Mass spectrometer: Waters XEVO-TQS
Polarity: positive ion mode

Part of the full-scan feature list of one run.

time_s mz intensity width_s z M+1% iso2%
582 571.514 1.2e7 19 - - -
588 842.319 1.2e7 19 - - -
588 841.935 1.2e7 16 - - -
588 841.807 1.1e7 16 - - -
588 445.936 7.6e6 16 - - -
592 842.191 1.2e7 19 - - -
592 842.063 1.2e7 19 - - -
592 842.447 1.1e7 16 - - -
592 841.871 1.0e7 16 - - -
592 754.248 9.8e6 16 - - -
595 842.255 1.2e7 16 - - -
595 842.383 1.1e7 16 - - -
595 753.864 9.2e6 16 - - -
598 754.056 1.2e7 35 - - -
598 753.992 1.1e7 16 - - -
598 754.120 1.1e7 19 - - -
598 686.467 9.6e6 206 - - -
598 686.979 9.3e6 22 - - -
598 686.595 8.9e6 19 - - -
601 782.155 1.5e7 25 - - -
601 686.275 1.3e7 237 - - -
601 768.202 1.3e7 13 - - -
601 768.266 1.2e7 16 - - -
601 768.458 1.0e7 13 - - -
601 768.329 1.0e7 16 - - -
604 782.475 1.7e7 22 - - -
604 782.219 1.6e7 19 - - -
604 782.411 1.5e7 19 - - -
604 781.963 1.5e7 16 - - -
604 782.091 1.4e7 19 - - -
604 239.711 1.2e7 28 - - -
604 781.899 1.2e7 16 - - -
604 750.664 1.0e7 32 - - -
604 750.728 1.0e7 44 - - -
607 796.300 1.8e7 28 - - -
607 796.620 1.7e7 25 - - -
607 795.916 1.7e7 28 - - -
607 796.364 1.6e7 28 - - -
607 796.492 1.6e7 32 - - -
607 782.283 1.5e7 19 - - -
607 782.027 1.5e7 19 - - -
607 782.347 1.5e7 22 - - -
607 782.539 1.3e7 19 - - -
607 796.812 1.3e7 16 - - -
607 796.876 1.1e7 16 - - -
607 797.516 1.0e7 19 - - -
607 683.203 9.6e6 117 - - -
611 796.172 1.8e7 32 - - -
611 796.108 1.8e7 25 - - -
611 796.428 1.8e7 32 - - -
611 796.044 1.7e7 25 - - -
611 795.852 1.6e7 25 - - -
611 795.980 1.6e7 25 - - -
611 796.556 1.6e7 22 - - -
611 810.189 1.5e7 32 - - -
611 810.317 1.4e7 28 - - -
611 796.748 1.1e7 19 - - -
611 795.788 1.1e7 22 - - -
611 797.708 1.0e7 25 - - -
611 797.324 9.9e6 16 - - -
611 810.701 9.4e6 19 - - -
614 796.236 1.6e7 32 - - -
614 810.253 1.5e7 28 - - -
614 709.637 1.0e7 66 - - -
617 809.997 1.4e7 25 - - -
617 810.509 1.4e7 25 - - -
617 810.125 1.4e7 25 - - -
617 796.684 1.3e7 19 - - -
617 809.869 1.1e7 19 - - -
617 810.637 1.0e7 25 - - -
620 810.061 1.4e7 28 - - -
620 810.445 1.3e7 32 - - -
620 810.381 1.3e7 28 - - -
620 797.644 9.1e6 19 - - -
623 809.933 1.4e7 25 - - -
623 824.206 1.2e7 32 - - -
626 536.695 1.1e7 44 - - -
626 537.015 9.6e6 44 - - -
630 536.823 1.2e7 104 - - -
630 536.887 1.1e7 108 - - -
630 536.951 1.1e7 70 - - -
630 824.270 1.1e7 25 - - -
630 824.142 1.0e7 22 - - -
630 831.375 9.1e6 19 - - -
630 621.758 8.5e6 41 - - -
633 824.078 1.1e7 22 - - -
633 824.014 1.1e7 28 - - -
633 665.985 9.0e6 22 - - -
636 536.183 1.3e7 187 - - -
636 832.527 9.5e6 22 - - -
636 831.951 9.3e6 63 - - -
636 686.723 9.2e6 44 - - -
636 832.335 8.9e6 28 - - -
639 490.163 9.5e6 41 - - -
639 622.206 9.0e6 19 - - -
642 710.085 1.1e7 73 - - -
642 536.759 1.1e7 158 - - -
642 832.719 8.4e6 22 - - -
645 760.329 8.9e6 85 - - -
645 709.573 8.4e6 22 - - -
649 535.351 1.2e7 165 - - -
649 612.285 9.6e6 25 - - -
652 533.815 1.1e7 89 - - -
655 535.863 1.6e7 253 - - -
655 534.007 1.1e7 76 - - -
655 577.786 1.1e7 63 - - -
655 490.035 9.2e6 54 - - -
658 832.783 9.4e6 19 - - -
661 488.499 8.9e6 16 - - -
664 611.517 1.4e7 263 - - -
664 760.201 1.1e7 108 - - -
668 536.055 1.4e7 212 - - -
668 535.415 1.4e7 244 - - -
668 612.157 1.2e7 225 - - -
668 536.375 9.2e6 41 - - -
671 401.644 9.5e6 76 - - -
671 578.170 9.4e6 13 - - -
674 541.943 1.1e7 19 - - -
674 760.265 1.0e7 60 - - -
674 388.715 9.0e6 19 - - -
677 536.119 1.4e7 234 - - -
680 609.213 9.3e6 114 - - -
680 534.199 9.0e6 41 - - -
683 621.950 9.2e6 16 - - -
683 389.227 9.2e6 108 - - -
687 536.247 1.1e7 85 - - -
687 389.163 1.0e7 92 - - -
687 536.311 1.0e7 130 - - -
687 542.455 9.3e6 25 - - -
687 686.403 9.2e6 73 - - -
690 611.453 1.7e7 237 - - -
690 750.856 9.9e6 25 - - -
693 832.271 9.9e6 44 - - -
693 709.637 9.1e6 32 - - -
696 686.915 1.0e7 79 - - -
696 429.934 8.4e6 19 - - -
696 489.971 8.4e6 22 - - -
699 686.531 1.0e7 266 - - -
699 832.015 9.7e6 92 - - -
699 533.879 9.3e6 25 - - -
699 537.015 8.7e6 89 - - -
702 430.190 9.9e6 168 - - -
702 362.793 9.7e6 16 - - -
702 335.079 8.7e6 47 - - -
706 430.062 1.1e7 114 - - -
706 622.014 9.1e6 22 - - -
709 611.581 1.4e7 304 - - -
709 485.555 1.2e7 133 - - -
709 686.979 1.1e7 212 - - -
709 832.655 8.9e6 47 - - -
712 612.093 1.3e7 244 - - -
712 388.779 1.1e7 95 - - -
712 362.985 8.4e6 19 - - -
715 429.998 1.1e7 82 - - -
718 686.787 1.1e7 225 - - -
718 686.851 1.0e7 212 - - -
718 612.285 1.0e7 85 - - -
718 389.355 9.6e6 44 - - -
718 388.843 9.5e6 149 - - -
718 570.746 9.3e6 114 - - -
718 571.322 9.1e6 41 - - -
718 709.765 8.4e6 41 - - -
721 388.715 9.4e6 19 - - -
721 388.907 8.4e6 60 - - -
725 612.221 1.2e7 183 - - -
725 831.887 1.1e7 32 - - -
725 578.170 9.7e6 32 - - -
725 362.921 9.5e6 22 - - -
725 402.540 9.3e6 76 - - -
728 831.951 9.4e6 54 - - -
728 536.951 9.1e6 76 - - -
731 832.079 8.6e6 19 - - -
734 750.984 8.5e6 54 - - -
734 571.066 8.3e6 47 - - -
737 430.318 8.8e6 79 - - -
737 430.382 8.7e6 22 - - -
737 536.887 8.5e6 32 - - -
740 571.386 9.7e6 85 - - -
740 750.792 9.3e6 63 - - -
740 577.786 7.6e6 35 - - -
744 408.109 7.6e6 16 - - -
747 325.734 8.7e6 98 - - -
747 363.049 7.8e6 22 - - -
750 430.126 9.7e6 85 - - -
750 687.043 8.1e6 35 - - -
750 536.631 7.5e6 28 - - -
753 542.455 9.2e6 123 - - -
753 389.355 8.9e6 76 - - -
753 570.810 8.1e6 60 - - -
756 326.566 8.3e6 35 - - -
756 363.305 7.8e6 32 - - -
759 362.793 9.0e6 130 - - -
759 750.728 8.4e6 51 - - -
762 389.099 9.3e6 120 - - -
762 751.048 8.3e6 16 - - -
762 570.938 7.2e6 28 - - -
766 542.007 1.0e7 168 - - -
769 750.600 9.6e6 28 - - -
769 488.563 8.5e6 51 - - -
772 750.856 1.0e7 60 - - -
